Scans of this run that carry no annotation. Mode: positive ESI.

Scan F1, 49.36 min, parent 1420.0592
664.5148[100]
756.5663[85]
770.5367[15]
939.6393[10]
678.5412[8]
1361.0752[6]
847.7798[3]
665.4001[3]

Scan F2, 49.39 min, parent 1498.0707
780.5222[100]
718.4901[79]
794.5566[14]
732.5701[12]
963.6895[6]
1438.9966[6]
901.6395[5]
781.4039[4]
806.7085[4]
692.5414[3]
719.1898[3]
756.5886[2]

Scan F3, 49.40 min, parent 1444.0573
664.6132[100]
780.5623[93]
794.6653[17]
678.5848[14]
963.6913[13]
688.5984[4]
663.9725[4]
1385.0917[4]
756.6307[3]
781.6122[3]
665.5305[3]
847.5780[3]

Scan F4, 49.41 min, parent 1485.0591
780.5863[100]
781.5914[100]
704.5653[91]
705.5798[76]
795.6858[14]
718.5676[14]
1426.0101[12]
794.6262[12]
719.5441[11]
807.6648[10]
806.6453[9]
964.6365[8]
678.5933[7]
754.5688[6]
728.6706[6]
755.5280[6]
730.5995[5]
731.5524[5]
756.6433[5]
729.6494[4]
757.6070[4]
888.6682[4]
679.5450[4]
887.6692[4]
963.6434[4]
782.6702[4]

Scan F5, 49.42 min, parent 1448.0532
730.5366[100]
718.5161[89]
756.5631[48]
692.5376[36]
732.6627[17]
744.6376[15]
1388.9946[8]
666.7084[8]
782.5446[7]
665.5612[5]
913.6589[5]
706.5712[5]
901.6111[5]
770.5797[5]
783.5992[4]
667.6613[4]
781.5647[3]
939.6113[3]
731.5757[3]
719.4377[3]
664.5079[3]
784.6090[3]

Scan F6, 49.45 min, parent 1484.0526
780.5525[100]
704.5281[85]
794.5698[16]
718.6169[12]
806.5732[10]
678.5902[8]
963.5887[6]
1424.9780[5]
781.6913[4]
754.6014[4]
887.6960[4]
730.5692[4]
756.6288[3]
964.7068[3]
728.5829[3]
703.6266[2]
789.5752[2]

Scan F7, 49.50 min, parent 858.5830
183.9998[100]
185.0516[24]
673.6062[16]
771.5568[8]
185.9940[6]
651.5636[4]
840.5181[3]
207.9193[2]

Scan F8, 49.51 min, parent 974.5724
780.6012[100]
956.7638[48]
938.6281[29]
859.3655[25]
846.6102[24]
653.7267[23]
632.4742[22]
522.2902[18]
343.3433[18]
902.4708[18]
807.7592[17]
477.4546[16]
790.5409[16]
884.8634[13]
957.5117[13]
831.3091[12]
928.6329[11]
497.4637[11]
634.2113[11]
353.2526[8]
813.6261[8]
311.3618[7]
219.1976[6]
483.3158[4]
910.6328[3]

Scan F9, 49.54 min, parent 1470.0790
664.5279[100]
806.5629[94]
820.6290[18]
678.5515[11]
989.6255[11]
690.6297[7]
1411.0620[6]
780.5630[4]
847.6349[3]
689.5855[3]
781.6470[2]
665.4150[2]

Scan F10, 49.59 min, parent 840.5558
655.5873[100]
654.6195[18]
653.6027[12]
699.5654[4]
656.2371[3]

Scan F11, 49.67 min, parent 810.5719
184.0720[100]
185.0755[25]
186.0762[23]
187.0797[5]
207.9965[4]
124.9990[3]
669.4771[3]

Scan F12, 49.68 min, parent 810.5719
183.9843[100]
669.4786[62]
184.9652[31]
185.9900[28]
767.4293[24]
712.5854[11]
723.4747[8]
625.5477[7]
207.8790[7]
603.6160[6]
187.0794[4]
792.6589[4]
751.5037[3]
615.5853[2]
601.5435[2]

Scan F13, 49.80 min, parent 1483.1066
963.5918[100]
780.5676[85]
703.5763[56]
794.6077[9]
781.4291[4]
964.1930[4]
685.5895[3]
717.6113[3]
904.6445[2]

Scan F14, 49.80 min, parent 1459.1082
939.6447[100]
756.5770[84]
703.5903[61]
770.6318[10]
757.3762[4]
717.6194[2]
940.6581[2]
859.6736[2]

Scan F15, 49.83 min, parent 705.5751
184.0720[100]
185.0755[26]
186.0762[11]
124.9991[3]

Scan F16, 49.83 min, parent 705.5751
184.0224[100]
185.0188[34]
687.6140[17]
186.0105[14]

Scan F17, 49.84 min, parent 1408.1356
704.6027[100]
887.6772[66]
703.6094[60]
705.6071[55]
888.6708[55]
886.6741[32]
718.6831[4]
717.8735[4]
719.7058[3]
685.5448[2]

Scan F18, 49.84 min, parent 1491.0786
788.7452[100]
971.7047[95]
703.5416[41]
788.0427[33]
707.6846[26]
784.5209[26]
783.6060[24]
785.6304[23]
705.4185[20]
967.6304[17]
756.7480[17]
761.6893[15]
734.5679[11]
769.6024[11]
757.5862[11]
706.8265[10]
802.4567[10]
798.5756[10]
970.5463[8]
1473.3029[7]
935.7478[7]
770.6444[7]
708.6467[7]
750.2892[7]
717.6093[6]
721.7025[6]
1348.0004[5]
842.7738[5]

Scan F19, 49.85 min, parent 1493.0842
790.6432[100]
973.7561[32]
703.6262[32]
972.6766[18]
736.7032[15]
781.7320[14]
704.6686[12]
712.5912[10]
710.5031[9]
780.6356[9]
789.3884[9]
771.8751[8]
971.7524[8]
756.6094[8]
804.7609[8]
757.6360[8]
738.5329[8]
705.4688[7]
713.5675[6]
701.8326[5]
886.6473[5]
714.2049[5]
794.4528[5]
799.6343[5]
717.7935[4]
737.7279[4]
1434.0231[4]
788.4771[4]

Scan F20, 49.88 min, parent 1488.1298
967.6466[100]
784.5917[96]
966.6571[75]
783.6006[72]
968.6614[58]
705.6102[50]
704.6152[48]
782.5990[43]
785.6666[37]
706.6528[25]
703.5885[20]
965.6884[19]
798.6205[11]
797.6924[8]
1429.1997[4]
887.7950[4]
796.6895[4]
799.7054[3]
888.5923[3]
757.6976[3]
781.6019[3]
969.6127[3]
719.6198[2]
886.7118[2]

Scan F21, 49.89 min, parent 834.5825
183.9577[100]
184.9839[25]
649.6552[12]
186.0104[9]
627.5978[3]
747.5840[3]
207.9642[2]

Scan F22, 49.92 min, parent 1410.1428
184.0718[100]
185.0753[19]
186.0762[11]
124.9993[4]

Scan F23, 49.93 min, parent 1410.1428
706.5582[100]
704.6024[92]
705.6058[89]
889.6653[82]
888.6925[75]
890.6256[53]
707.5715[50]
887.6539[35]
703.5838[34]
886.6858[8]
720.6217[8]
719.6694[5]
718.6680[5]
688.6855[4]
687.5702[3]
721.6403[3]
367.0517[3]
708.1875[2]
1392.2960[2]
891.5063[2]
686.6726[2]
1351.0470[2]

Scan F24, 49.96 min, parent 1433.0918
913.6141[100]
730.5820[87]
703.5945[65]
744.6673[12]
717.6210[4]
685.6552[3]

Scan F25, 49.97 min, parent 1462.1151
941.6117[100]
758.5641[83]
757.5620[63]
942.6528[59]
940.6478[55]
705.5782[49]
704.6898[48]
759.5823[45]
703.6564[32]
756.5344[32]
706.6562[25]
939.5935[18]
772.5726[11]
770.6190[10]
771.7115[6]
773.6255[5]
887.6780[5]
718.6049[4]
889.7552[4]
1403.0728[3]
861.7516[2]
719.8105[2]
720.6888[2]
731.5823[2]
888.7386[2]
860.8840[2]

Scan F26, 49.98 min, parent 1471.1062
952.6270[100]
769.5803[83]
768.5406[76]
951.5844[74]
703.5789[54]
704.5867[50]
782.6631[23]
690.4976[15]
783.6188[9]
717.7611[4]
1413.0901[3]
718.6888[3]
796.6396[2]
1454.1970[2]

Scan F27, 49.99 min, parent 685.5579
626.5012[100]
184.0279[58]
502.4863[20]
627.1855[4]
516.5294[4]
264.2145[3]

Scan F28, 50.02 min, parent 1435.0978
914.5977[100]
915.5726[87]
731.5319[83]
704.6395[68]
732.6281[67]
703.5945[50]
730.5651[47]
913.6418[43]
705.6627[38]
745.6456[11]
746.5115[7]
1375.8945[5]
1417.2430[3]
744.6060[3]
916.4255[3]
718.6065[3]
834.7651[3]
686.6113[2]
685.6132[2]
886.9795[2]
887.8527[2]

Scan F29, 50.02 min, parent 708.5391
184.0723[100]
185.0758[25]
186.0764[11]
708.5408[3]

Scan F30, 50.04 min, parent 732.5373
184.0385[100]
185.0603[23]
186.0384[11]
673.4977[4]
702.5227[2]
714.2778[2]

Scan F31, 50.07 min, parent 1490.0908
783.5587[100]
707.5629[74]
784.5686[58]
706.5481[51]
782.5619[48]
708.5607[38]
797.6111[17]
721.5810[13]
798.7122[10]
722.6614[9]
1431.1608[8]
720.6581[7]
796.5829[6]
966.7006[6]
890.6476[6]
967.6588[6]
891.6549[5]
785.4426[3]
1430.4734[3]

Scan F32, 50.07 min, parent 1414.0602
707.5688[100]
706.6232[58]
708.5532[58]
721.6017[14]
722.6023[9]
720.5670[8]
890.6647[6]
891.6465[6]
1355.1267[4]
889.5804[3]
709.3517[3]

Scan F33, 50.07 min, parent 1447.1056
927.5995[100]
744.5648[89]
703.5537[53]
741.5789[25]
740.5389[25]
707.6486[12]
706.5115[11]
758.6044[6]
717.5720[3]
1388.1608[3]
720.6626[2]
755.7163[2]
754.7811[2]
928.5732[2]
886.8854[2]
847.6700[2]
889.8016[2]

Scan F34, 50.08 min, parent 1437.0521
731.5656[100]
730.5764[97]
706.5692[94]
707.5559[87]
721.5896[15]
745.5950[14]
720.6621[12]
1378.0380[10]
744.6978[10]
914.6997[8]
890.7544[4]
732.3945[4]
889.6674[4]
913.7660[4]
734.7163[3]
917.6682[3]
792.7081[3]
815.6659[2]
733.5382[2]
708.4385[2]

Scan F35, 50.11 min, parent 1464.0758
757.5645[100]
707.5499[91]
758.5887[69]
756.5503[47]
706.5526[44]
708.5387[41]
721.6331[11]
1405.1241[10]
722.6349[10]
771.5863[10]
720.5829[10]
770.5624[7]
772.6759[7]
940.7336[6]
941.7568[5]
939.8627[4]
890.6710[4]
891.7007[3]
1404.3107[2]

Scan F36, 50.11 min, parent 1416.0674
184.0720[100]
185.0756[23]
186.0762[13]
124.9991[5]

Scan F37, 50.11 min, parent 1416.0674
708.5629[100]
709.5691[76]
707.5685[69]
706.5374[25]
710.5526[21]
722.5801[13]
723.6421[10]
721.6223[10]
1357.1487[7]
892.6863[6]
891.7378[5]
724.6007[4]
720.6322[3]
890.6682[3]

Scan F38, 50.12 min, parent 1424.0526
718.4899[100]
706.5453[100]
720.5283[15]
732.5187[12]
1070.6653[8]
1071.3827[6]
901.6040[6]
1365.0291[5]
889.5958[5]
721.6254[4]
904.7205[3]
719.6569[2]
903.6921[2]

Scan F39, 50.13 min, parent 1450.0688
745.6235[100]
744.5552[96]
706.6160[92]
707.5454[78]
759.5481[16]
758.5283[15]
721.6371[12]
720.6507[12]
1391.9994[10]
890.6630[7]
928.6713[7]
927.7308[5]
889.6826[4]
830.7473[2]

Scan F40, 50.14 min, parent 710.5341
184.0720[100]
186.0763[56]
185.0756[44]
187.0799[11]
124.9994[2]

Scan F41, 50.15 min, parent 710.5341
183.9854[100]
185.9926[48]
185.0289[43]
187.0040[16]
188.0701[4]

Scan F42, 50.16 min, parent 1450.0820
744.5609[100]
706.5490[89]
720.5231[14]
758.6765[11]
927.6256[7]
1391.0878[6]
889.6074[6]
1096.6541[4]
745.3547[3]
707.4047[3]
708.3347[3]
743.7085[2]

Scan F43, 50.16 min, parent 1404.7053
1163.8932[100]
703.7315[79]
1162.6884[76]
884.6318[71]
880.5817[62]
939.6556[60]
701.6857[58]
698.6356[45]
664.6108[32]
706.2413[30]
831.4601[29]
1345.2438[26]
968.6533[26]
699.6217[24]
881.7229[22]
886.7924[21]
882.6820[20]
754.5776[20]
1164.9393[19]
1235.2095[18]
1360.8849[17]
1038.0291[16]
1051.9318[15]
1328.3102[15]
727.6637[15]
1346.2051[13]
704.5757[13]
1386.8838[13]

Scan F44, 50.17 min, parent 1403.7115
830.5293[100]
1162.8492[93]
1385.5161[90]
880.5690[86]
1233.7415[46]
665.4631[42]
886.7106[40]
832.6658[33]
881.6451[29]
756.7074[23]
782.7159[21]
1163.5242[21]
996.5704[19]
888.5538[18]
624.8372[17]
832.0054[16]
708.6084[10]
936.7899[8]
701.5848[8]
870.7518[8]
937.9073[6]
1373.9227[6]
698.4351[6]
706.5102[5]
939.6399[5]

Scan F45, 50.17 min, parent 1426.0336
720.5219[100]
706.5467[52]
707.5425[29]
719.6323[28]
708.5515[18]
718.5477[14]
734.6157[8]
1072.1360[8]
1367.0322[6]
721.5221[6]
722.6174[5]
903.6740[4]
890.6526[3]
889.7145[3]
733.5880[3]
1072.8488[3]
902.7079[2]

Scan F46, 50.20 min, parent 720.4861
336.2975[100]
184.0487[84]
385.3258[54]
198.0603[47]
702.6658[32]
661.4707[13]
537.5332[7]
184.9491[6]
519.7665[3]

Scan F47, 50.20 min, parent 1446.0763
740.5519[100]
706.5250[58]
889.6775[11]
720.5903[9]
754.6575[6]
707.5798[6]
708.5367[4]
741.3153[3]
1387.1592[3]
825.7434[2]

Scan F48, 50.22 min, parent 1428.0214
722.6519[100]
706.6666[67]
721.6129[43]
720.7664[33]
708.6989[23]
707.5651[19]
736.7955[18]
889.6709[7]
719.8933[7]
1368.9490[6]
904.6332[6]
709.6465[6]
735.2100[5]
890.7418[5]
905.5404[4]
1074.4594[3]
538.5781[3]
738.1128[2]
1411.0427[2]

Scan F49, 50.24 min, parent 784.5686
183.9760[100]
184.9795[28]
185.9859[10]
643.5896[8]

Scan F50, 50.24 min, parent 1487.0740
781.6199[100]
707.6182[88]
706.6429[81]
780.5621[77]
795.6344[14]
794.7079[11]
890.6290[10]
720.6863[8]
963.6941[8]
1427.9581[8]
757.6335[7]
708.4385[6]
783.6567[6]
730.5350[6]
721.7038[5]
889.5659[5]
964.6045[4]
966.6830[4]
792.8070[3]
1469.2585[3]
705.5797[3]
830.5646[3]
778.5484[3]
731.6104[3]
782.5604[2]
1300.7472[2]
784.7003[2]
967.8135[2]

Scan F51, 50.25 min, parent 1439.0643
732.5879[100]
1379.7415[57]
730.9306[57]
707.5724[55]
733.5143[43]
706.5985[28]
721.7480[28]
731.7365[24]
1086.3221[21]
708.6199[16]
709.8884[15]
720.5437[12]
746.5508[11]
744.6167[9]
817.8053[6]
915.4220[6]
890.5446[5]

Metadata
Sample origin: Mus musculus
Preparation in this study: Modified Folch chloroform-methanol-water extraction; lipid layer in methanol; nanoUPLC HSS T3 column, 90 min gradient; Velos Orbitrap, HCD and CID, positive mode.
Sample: strain: C57BL/6J; material: lung; method: LC-MS/MS lipidomics, HSS T3 column, Velos Orbitrap, positive mode
Data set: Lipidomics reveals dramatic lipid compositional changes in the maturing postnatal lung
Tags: lipidomics, metabolomics, lung, development, proteomics
MassIVE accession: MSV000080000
